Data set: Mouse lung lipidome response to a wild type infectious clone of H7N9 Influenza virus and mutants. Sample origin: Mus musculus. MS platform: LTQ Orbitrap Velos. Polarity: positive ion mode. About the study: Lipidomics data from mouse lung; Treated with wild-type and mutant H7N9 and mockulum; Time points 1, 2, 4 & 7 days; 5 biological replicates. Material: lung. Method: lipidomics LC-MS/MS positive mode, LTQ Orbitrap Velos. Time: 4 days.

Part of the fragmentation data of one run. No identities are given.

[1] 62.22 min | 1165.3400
  {282.9763, 88}
  {341.0999, 70}
  {342.9604, 64}
  {355.1611, 191}
  {356.0891, 183}
  {357.0520, 288}
  {358.1502, 146}
  {372.2473, 47}
  {429.1299, 86}
  {430.2019, 214}
  {431.2180, 323}
  {432.1498, 189}
  {433.1395, 142}
  {448.2137, 64}
  {504.1703, 49}
  {505.2909, 78}
  {506.1683, 113}
  {577.9705, 44}
  {1100.2395, 62}
  {1104.0962, 47}
  {1115.6115, 395}
  {1116.4089, 1000}
  {1130.3708, 361}
  {1147.0035, 79}
  {1148.1051, 61}

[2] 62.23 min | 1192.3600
  {281.1137, 361}
  {282.0938, 216}
  {283.0453, 430}
  {342.0708, 234}
  {343.0783, 756}
  {355.0859, 1000}
  {356.1870, 777}
  {357.0932, 624}
  {371.1207, 247}
  {429.1487, 546}
  {430.1287, 732}
  {431.1765, 824}
  {432.0881, 245}
  {432.9963, 251}
  {446.1224, 252}
  {447.1816, 166}
  {503.2471, 295}
  {504.1403, 299}
  {505.1903, 179}
  {579.0234, 252}
  {609.1816, 186}
  {709.2626, 176}
  {1115.2720, 574}
  {1128.8029, 183}
  {1129.4344, 466}
  {1132.0704, 226}
  {1148.1327, 162}
  {1174.8523, 378}

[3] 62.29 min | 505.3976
  {183.1797, 52}
  {221.1424, 93}
  {223.1304, 97}
  {235.2220, 61}
  {273.2244, 75}
  {281.0441, 380}
  {282.0638, 237}
  {283.1575, 502}
  {341.2075, 76}
  {342.2499, 82}
  {343.0533, 81}
  {347.3325, 63}
  {395.4066, 70}
  {415.2029, 48}
  {417.1018, 269}
  {424.2031, 62}
  {431.3629, 55}
  {433.6830, 57}
  {445.4539, 166}
  {447.4019, 66}
  {459.3052, 117}
  {460.3636, 338}
  {469.5584, 210}
  {486.8633, 138}
  {487.4884, 1000}
  {488.3205, 310}
  {496.7001, 97}
  {497.5985, 59}

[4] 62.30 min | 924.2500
  {207.0402, 79}
  {207.9780, 48}
  {236.9961, 1000}
  {238.0423, 297}
  {239.0027, 261}
  {266.9925, 58}
  {280.8892, 54}
  {281.7059, 44}
  {311.1590, 153}
  {313.0729, 102}
  {342.9697, 51}
  {355.0884, 155}
  {357.0623, 50}
  {371.1500, 99}
  {373.1132, 63}
  {429.1677, 49}
  {445.2564, 54}
  {447.1419, 96}
  {461.1631, 40}
  {503.2266, 38}
  {505.2143, 43}
  {535.2607, 42}
  {609.1713, 82}
  {784.6362, 53}
  {864.8099, 97}
  {865.8623, 59}
  {905.9108, 89}
  {906.6670, 38}

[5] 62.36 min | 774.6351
  {184.0241, 1000}
  {185.0678, 28}
  {385.2814, 19}
  {390.3053, 46}
  {633.6276, 711}
  {634.2422, 32}
  {650.6403, 71}
  {651.6292, 12}
  {714.5701, 18}
  {715.5519, 13}
  {731.5337, 189}
  {755.7025, 15}
  {756.6621, 74}
  {757.6007, 11}

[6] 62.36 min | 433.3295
  {98.9839, 1000}
  {100.9057, 10}
  {109.1009, 27}
  {123.1173, 25}
  {137.0934, 11}
  {149.0227, 518}
  {149.0450, 15}
  {151.0410, 15}
  {167.0341, 13}
  {172.8043, 12}
  {208.9520, 114}
  {210.9492, 170}
  {212.9460, 17}
  {238.9977, 22}
  {255.0062, 13}
  {320.9186, 13}
  {344.0151, 13}
  {345.0101, 33}
  {361.0262, 17}
  {362.0312, 13}
  {363.0218, 47}
  {424.8025, 14}

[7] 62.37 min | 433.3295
  {85.0962, 262}
  {99.0826, 129}
  {127.0742, 554}
  {141.0644, 657}
  {148.9731, 189}
  {167.0848, 18}
  {208.9576, 38}
  {211.0536, 45}
  {239.1099, 22}
  {275.0574, 1000}
  {289.1364, 800}
  {293.1839, 248}
  {307.1758, 250}
  {318.9659, 52}
  {320.9074, 402}
  {321.9921, 19}
  {322.9261, 362}
  {343.0582, 39}
  {344.1280, 29}
  {345.0130, 105}
  {370.3356, 18}
  {375.3455, 21}
  {387.4131, 18}
  {388.3116, 21}
  {414.3894, 26}
  {415.3755, 157}
  {416.3637, 66}
  {424.8586, 82}

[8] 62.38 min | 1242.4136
  {486.5017, 167}
  {765.1934, 248}
  {770.6595, 189}
  {833.2706, 182}
  {841.8593, 187}
  {845.2804, 206}
  {854.9054, 169}
  {895.2004, 227}
  {987.0137, 168}
  {1041.0109, 167}
  {1097.1173, 374}
  {1129.3638, 206}
  {1130.1183, 271}
  {1149.0582, 207}
  {1154.8069, 404}
  {1155.9784, 178}
  {1172.1051, 280}
  {1181.1355, 266}
  {1183.5020, 412}
  {1184.2172, 215}
  {1185.4382, 357}
  {1186.3025, 280}
  {1195.2610, 226}
  {1196.1406, 271}
  {1197.6261, 290}
  {1212.2433, 284}
  {1226.0089, 1000}
  {1227.3191, 167}

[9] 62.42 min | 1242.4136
  {373.1782, 200}
  {434.2565, 323}
  {645.6225, 178}
  {734.7255, 210}
  {777.6801, 217}
  {784.5323, 213}
  {803.0044, 200}
  {834.4818, 439}
  {835.7227, 603}
  {849.1376, 288}
  {888.6910, 243}
  {927.7963, 165}
  {957.0916, 210}
  {964.0564, 238}
  {1002.6796, 270}
  {1038.0347, 224}
  {1046.2131, 235}
  {1068.7490, 213}
  {1082.5551, 347}
  {1087.9042, 276}
  {1128.2007, 279}
  {1154.1989, 517}
  {1167.2411, 237}
  {1182.1503, 389}
  {1186.0824, 167}
  {1206.8716, 196}
  {1208.4083, 166}
  {1224.2477, 1000}

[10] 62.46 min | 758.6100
  {183.9814, 168}
  {280.9954, 131}
  {294.3598, 13}
  {339.3091, 77}
  {340.9050, 25}
  {355.0117, 21}
  {364.2263, 455}
  {367.3165, 273}
  {369.3735, 36}
  {390.2422, 151}
  {391.2346, 10}
  {392.2691, 1000}
  {392.9545, 42}
  {395.3487, 178}
  {415.0286, 13}
  {420.2994, 417}
  {421.3926, 11}
  {429.0712, 71}
  {446.3223, 28}
  {503.1001, 122}
  {504.1744, 12}
  {575.5568, 12}
  {617.6639, 91}
  {698.5261, 34}
  {699.4989, 104}
  {739.7499, 15}
  {740.6517, 331}

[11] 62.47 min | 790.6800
  {183.9765, 1000}
  {184.9523, 154}
  {186.0470, 44}
  {605.5911, 216}
  {649.5599, 90}
  {731.5577, 12}
  {747.6211, 54}
  {771.6068, 28}
  {772.7135, 96}
  {773.6721, 11}
  {790.6877, 53}

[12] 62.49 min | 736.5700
  {124.9993, 30}
  {184.0726, 1000}
  {185.0762, 254}
  {186.0770, 105}
